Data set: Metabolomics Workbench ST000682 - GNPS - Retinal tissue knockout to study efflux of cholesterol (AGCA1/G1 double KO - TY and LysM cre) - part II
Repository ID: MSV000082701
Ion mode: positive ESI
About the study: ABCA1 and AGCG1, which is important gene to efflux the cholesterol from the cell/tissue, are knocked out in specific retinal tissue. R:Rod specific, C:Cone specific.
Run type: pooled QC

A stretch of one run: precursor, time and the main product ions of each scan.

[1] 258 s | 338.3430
[57.072,2]
[59.063,31]
[60.066,3]
[60.083,6]
[69.072,2]
[81.072,2]
[83.088,3]
[121.102,2]
[135.115,4]
[139.108,2]
[149.130,3]
[256.258,2]
[284.296,6]
[303.306,4]
[309.230,8]
[321.314,9]
[324.228,3]
[324.324,36]
[326.235,2]
[326.255,4]
[326.341,100]
[338.338,84]

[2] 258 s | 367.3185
[88.113,57]
[89.116,20]
[149.021,2]
[149.127,2]
[247.241,3]
[256.262,4]
[284.298,3]
[303.297,4]
[303.310,3]
[309.226,8]
[321.315,13]
[322.329,3]
[324.327,29]
[326.204,3]
[326.342,90]
[338.226,11]
[338.343,100]

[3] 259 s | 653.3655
[59.064,4]
[184.072,61]
[193.124,2]
[241.070,4]
[245.106,3]
[283.106,3]
[287.165,7]
[293.180,2]
[313.123,3]
[324.326,4]
[326.338,20]
[338.345,23]
[339.174,6]
[343.229,6]
[353.190,5]
[367.268,4]
[367.322,7]
[367.364,5]
[383.348,2]
[391.109,6]
[399.348,4]
[400.381,16]
[413.266,3]
[416.319,10]
[419.303,2]
[419.327,4]
[447.168,18]
[597.284,7]
[629.517,2]
[630.413,3]
[647.290,4]
[647.342,5]
[647.391,6]
[647.424,9]
[647.454,12]
[647.510,100]

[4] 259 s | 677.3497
[184.074,9]
[287.168,3]
[323.185,4]
[326.346,4]
[338.341,5]
[339.178,3]
[343.236,2]
[353.188,5]
[391.103,4]
[400.373,2]
[416.294,2]
[447.173,14]
[579.537,3]
[630.431,3]
[647.435,2]
[647.513,38]
[647.577,3]
[653.339,100]
[653.457,2]
[653.497,3]
[653.519,3]
[653.563,3]
[653.597,2]

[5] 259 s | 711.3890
[59.063,13]
[283.114,2]
[287.164,4]
[326.349,3]
[338.333,2]
[339.179,3]
[343.225,3]
[391.107,3]
[400.382,5]
[447.172,16]
[541.226,2]
[579.532,6]
[597.283,3]
[647.445,4]
[647.517,36]
[653.260,2]
[653.341,99]
[653.407,4]
[653.466,3]
[653.516,4]
[677.336,23]
[677.398,4]
[677.461,16]
[677.501,44]
[711.391,100]

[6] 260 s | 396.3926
[59.063,100]
[101.059,5]
[118.089,3]
[118.121,8]
[127.073,3]
[159.103,5]
[217.137,4]
[361.312,7]
[379.189,6]
[379.356,19]
[396.390,25]

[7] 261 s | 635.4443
[59.063,14]
[221.142,2]
[291.239,3]
[301.137,3]
[316.186,4]
[331.218,3]
[379.234,2]
[396.225,3]
[396.269,20]
[396.296,3]
[396.310,2]
[396.350,7]
[396.375,3]
[396.400,11]
[413.273,2]
[414.279,2]
[427.315,3]
[443.309,11]
[443.348,2]
[457.289,5]
[457.308,3]
[505.071,5]
[577.389,72]
[577.431,5]
[594.248,2]
[594.272,6]
[594.325,6]
[594.399,38]
[594.450,100]
[594.532,15]
[594.580,4]

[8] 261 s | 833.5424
[163.112,5]
[219.175,22]
[307.218,2]
[362.166,3]
[379.349,2]
[396.266,6]
[396.320,2]
[396.400,2]
[413.277,2]
[443.318,2]
[457.296,3]
[468.208,2]
[524.276,6]
[542.284,5]
[577.390,17]
[594.286,3]
[594.403,10]
[594.443,14]
[594.485,5]
[594.524,2]
[635.294,1]
[635.382,2]
[635.446,47]
[648.319,2]
[686.378,8]
[704.384,8]
[704.415,5]
[742.465,1]
[742.489,1]
[760.438,2]
[760.464,5]
[798.494,2]
[798.523,2]
[816.510,3]
[816.544,1]
[833.545,100]

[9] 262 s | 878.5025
[163.111,2]
[219.174,11]
[362.175,2]
[385.275,2]
[524.276,4]
[542.295,4]
[577.392,4]
[594.410,3]
[594.458,5]
[630.319,2]
[635.446,16]
[648.326,3]
[686.368,5]
[693.488,81]
[704.388,7]
[704.414,4]
[742.439,2]
[760.454,5]
[816.512,2]
[833.540,78]
[833.629,2]
[833.672,3]
[878.500,100]

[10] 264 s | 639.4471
[219.174,23]
[301.142,25]
[302.144,18]
[312.326,100]
[622.314,5]

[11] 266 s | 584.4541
[133.063,4]
[133.090,2]
[174.150,6]
[177.091,60]
[203.126,4]
[239.239,2]
[311.297,18]
[360.332,2]
[371.210,9]
[382.303,6]
[426.388,2]
[427.316,2]
[427.380,12]
[441.326,5]
[444.260,3]
[444.309,3]
[444.349,4]
[444.403,92]
[485.419,2]
[507.357,2]
[517.450,3]
[549.476,3]
[566.462,3]
[567.432,3]
[567.454,2]
[567.516,2]
[584.457,100]

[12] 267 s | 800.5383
[303.305,12]
[321.316,21]
[338.343,100]
[392.288,3]
[675.680,36]
[800.527,7]

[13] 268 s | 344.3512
[149.132,3]
[303.304,14]
[321.315,19]
[327.082,4]
[338.342,100]
[344.351,36]

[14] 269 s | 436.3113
[149.024,7]
[338.344,15]
[360.324,100]
[394.303,9]
[419.312,6]
[436.310,16]

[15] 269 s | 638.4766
[301.141,58]
[321.027,3]
[338.343,10]
[360.325,66]
[377.094,3]
[394.302,13]
[419.316,3]
[436.311,19]
[621.310,100]
[638.474,6]

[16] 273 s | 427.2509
[88.115,4]
[137.134,4]
[149.024,46]
[150.027,38]
[151.029,18]
[167.039,4]
[168.035,2]
[169.043,7]
[180.978,7]
[197.017,5]
[198.993,5]
[214.991,9]
[228.993,3]
[229.006,4]
[230.985,3]
[247.009,3]
[265.073,5]
[267.275,14]
[279.096,5]
[280.172,5]
[281.070,10]
[281.173,12]
[310.172,3]
[347.145,4]
[393.299,51]
[393.347,3]
[393.375,36]
[410.362,3]
[410.414,6]
[411.199,2]
[411.271,4]
[411.281,3]
[411.308,3]
[411.330,2]
[411.383,99]
[427.253,100]

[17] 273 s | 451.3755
[59.062,4]
[60.063,1]
[149.031,1]
[150.027,1]
[151.029,1]
[197.012,1]
[198.993,1]
[213.008,1]
[214.993,1]
[229.002,2]
[231.006,1]
[232.995,3]
[247.011,3]
[248.999,1]
[265.072,1]
[267.272,2]
[281.066,1]
[281.169,1]
[297.064,2]
[347.155,1]
[393.290,3]
[393.309,1]
[393.374,14]
[393.404,1]
[411.212,1]
[411.251,1]
[411.285,1]
[411.381,26]
[427.252,19]
[427.359,1]
[429.245,13]
[429.311,1]
[429.336,1]
[429.397,3]
[451.376,100]

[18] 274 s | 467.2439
[393.299,2]
[393.373,8]
[411.384,18]
[427.252,10]
[429.249,7]
[451.376,100]
[467.245,44]

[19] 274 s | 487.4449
[59.063,2]
[147.021,14]
[147.118,8]
[159.020,3]
[165.032,13]
[210.992,5]
[225.067,2]
[229.004,8]
[305.033,8]
[305.133,2]
[361.098,13]
[361.192,5]
[417.160,100]
[473.222,29]

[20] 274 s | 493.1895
[102.130,3]
[147.021,4]
[147.117,4]
[159.023,2]
[159.079,3]
[165.031,5]
[210.992,3]
[223.051,11]
[229.004,6]
[241.061,5]
[287.022,3]
[305.032,6]
[361.098,14]
[361.192,5]
[417.160,100]
[473.225,27]
[473.327,3]
[487.360,2]
[487.450,5]
[493.192,42]

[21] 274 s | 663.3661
[59.064,5]
[239.239,2]
[385.295,2]
[399.148,4]
[417.160,14]
[473.230,5]
[488.353,4]
[493.193,9]
[505.351,2]
[506.356,6]
[605.319,83]
[605.462,3]
[626.416,39]
[643.293,100]
[643.440,19]
[643.547,3]
[661.322,2]
[663.369,41]

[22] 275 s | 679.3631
[59.063,10]
[399.152,1]
[417.163,1]
[473.221,1]
[493.194,1]
[506.355,1]
[605.316,10]
[626.417,5]
[643.294,12]
[643.449,2]
[663.372,8]
[677.206,1]
[679.365,100]

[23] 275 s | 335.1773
[57.074,98]
[59.067,100]
[128.064,98]
[209.217,63]
[279.110,72]

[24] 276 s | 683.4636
[59.062,2]
[385.292,5]
[417.160,10]
[419.167,7]
[455.131,2]
[475.229,5]
[487.344,4]
[505.355,8]
[510.189,6]
[511.194,9]
[566.252,5]
[567.258,11]
[569.262,2]
[621.318,3]
[622.315,15]
[623.319,100]
[625.321,22]
[625.411,30]
[642.358,4]
[642.442,17]
[683.459,28]

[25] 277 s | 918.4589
[385.276,4]
[503.186,12]
[622.313,3]
[623.311,5]
[695.506,100]
[831.423,5]
[918.465,24]

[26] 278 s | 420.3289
[57.070,4]
[71.087,8]
[85.103,5]
[127.146,3]
[128.147,3]
[149.023,100]
[150.028,5]
[167.034,8]
[252.249,3]
[275.162,9]
[293.178,11]

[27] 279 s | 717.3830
[97.076,6]
[223.052,4]
[271.208,5]
[279.116,7]
[297.126,3]
[335.177,4]
[397.062,8]
[433.156,6]
[453.124,38]
[509.187,100]
[565.250,18]
[621.314,45]
[659.262,73]

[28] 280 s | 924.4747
[207.998,6]
[695.506,5]
[717.487,24]
[815.465,5]
[837.446,4]
[902.498,100]
[924.477,15]

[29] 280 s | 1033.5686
[413.269,5]
[643.294,9]
[647.503,3]
[695.510,4]
[717.489,17]
[815.459,4]
[837.447,12]
[902.494,100]
[924.474,36]
[1033.574,12]

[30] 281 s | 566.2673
[223.052,31]
[224.055,4]
[241.063,5]
[272.210,3]
[279.114,9]
[280.118,3]
[297.127,2]
[336.181,3]
[397.062,7]
[453.125,30]
[454.126,8]
[509.186,100]
[510.187,39]

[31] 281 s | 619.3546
[223.052,20]
[224.056,8]
[241.063,4]
[272.212,3]
[279.113,9]
[280.117,6]
[297.123,2]
[335.180,2]
[336.180,5]
[397.063,5]
[398.063,4]
[432.337,2]
[453.125,26]
[454.128,16]
[509.185,84]
[510.185,70]
[566.249,100]

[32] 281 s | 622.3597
[159.079,3]
[193.040,2]
[205.040,2]
[213.162,3]
[214.166,2]
[215.142,7]
[216.146,6]
[223.051,17]
[224.054,11]
[241.061,4]
[241.195,2]
[242.197,3]
[243.173,3]
[244.177,3]
[271.205,13]
[272.208,16]
[279.114,20]
[280.117,17]
[297.124,3]
[298.128,3]
[321.028,2]
[335.176,18]
[336.180,23]
[377.090,2]
[397.059,6]
[398.063,7]
[433.153,4]
[434.157,8]
[453.122,23]
[454.125,32]
[509.183,49]
[510.187,100]
[565.247,18]
[566.249,67]
[620.334,5]

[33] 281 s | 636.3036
[147.118,4]
[159.081,4]
[175.015,3]
[205.041,3]
[213.164,2]
[215.141,7]
[216.146,6]
[223.052,48]
[224.054,26]
[241.062,10]
[242.066,5]
[243.175,3]
[244.178,3]
[244.995,4]
[271.207,11]
[272.210,13]
[279.115,27]
[280.119,22]
[297.127,7]
[298.128,6]
[321.029,5]
[335.180,4]
[336.182,7]
[377.090,4]
[378.098,4]
[397.060,15]
[398.062,16]
[433.150,13]
[434.158,16]
[453.124,36]
[454.127,58]
[509.183,40]
[510.189,100]
[565.246,2]
[566.250,17]
[622.314,89]

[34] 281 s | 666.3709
[213.163,1]
[214.169,1]
[215.148,1]
[223.052,12]
[224.054,6]
[241.059,2]
[242.066,1]
[243.178,2]
[244.997,2]
[271.206,3]
[272.207,4]
[279.115,8]
[280.119,6]
[297.120,2]
[298.126,3]
[321.031,2]
[322.037,2]
[335.174,5]
[336.183,4]
[377.095,2]
[397.057,8]
[398.060,5]
[433.154,7]
[434.161,8]
[453.123,18]
[454.125,30]
[509.184,25]
[510.187,56]
[565.248,4]
[565.269,1]
[566.245,6]
[566.270,4]
[621.307,50]
[622.309,64]
[664.259,1]
[666.367,100]

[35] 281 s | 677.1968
[223.052,6]
[224.058,3]
[271.205,3]
[272.212,3]
[279.117,6]
[280.119,3]
[397.071,4]
[398.068,3]
[433.155,4]
[434.159,4]
[453.124,14]
[454.127,18]
[509.182,17]
[510.191,33]
[565.259,6]
[566.256,8]
[621.312,64]
[622.315,34]
[664.268,3]
[666.366,100]

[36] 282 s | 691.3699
[71.062,22]
[184.071,2]
[271.212,3]
[279.117,5]
[280.117,4]
[297.121,3]
[335.180,3]
[336.180,3]
[397.066,3]
[398.069,4]
[433.161,5]
[434.162,7]
[453.128,11]
[454.130,18]
[509.163,4]
[509.192,18]
[510.189,37]
[565.249,9]
[566.258,5]
[566.280,3]
[579.541,4]
[619.326,3]
[621.311,70]
[622.320,42]
[660.332,2]
[666.369,100]
[666.435,4]
[677.499,5]
[691.363,30]

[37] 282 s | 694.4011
[74.098,23]
[223.052,2]
[272.213,1]
[279.118,2]
[280.115,1]
[335.179,1]
[397.058,2]
[433.159,2]
[434.157,2]
[453.122,4]
[454.129,6]
[509.187,8]
[510.186,12]
[551.499,1]
[565.247,4]
[566.249,2]
[579.534,24]
[619.297,1]
[621.312,26]
[622.315,14]
[666.366,40]
[666.563,1]
[677.490,1]
[691.364,15]
[694.399,100]

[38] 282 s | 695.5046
[74.098,4]
[75.101,1]
[117.071,1]
[119.087,1]
[129.069,1]
[131.085,1]
[133.101,1]
[143.084,1]
[145.101,1]
[159.118,1]
[279.114,1]
[385.281,1]
[407.251,1]
[433.165,1]
[434.168,1]
[453.128,1]
[454.126,2]
[509.186,3]
[510.188,5]
[565.244,1]
[565.265,1]
[566.251,1]
[579.534,21]
[580.534,6]
[621.309,13]
[622.315,8]
[666.370,16]
[677.518,1]
[691.360,7]
[693.309,1]
[695.502,100]

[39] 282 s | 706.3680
[86.072,2]
[509.194,2]
[579.531,10]
[580.537,9]
[621.307,10]
[622.315,6]
[666.367,9]
[691.353,4]
[694.400,34]
[695.405,30]
[695.505,100]
[706.367,5]

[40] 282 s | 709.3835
[88.113,100]
[89.071,4]
[89.116,24]
[579.536,10]
[580.539,6]
[621.313,20]
[622.319,4]
[666.375,9]
[694.400,36]
[695.400,21]
[695.504,85]
[706.375,7]
[707.168,6]
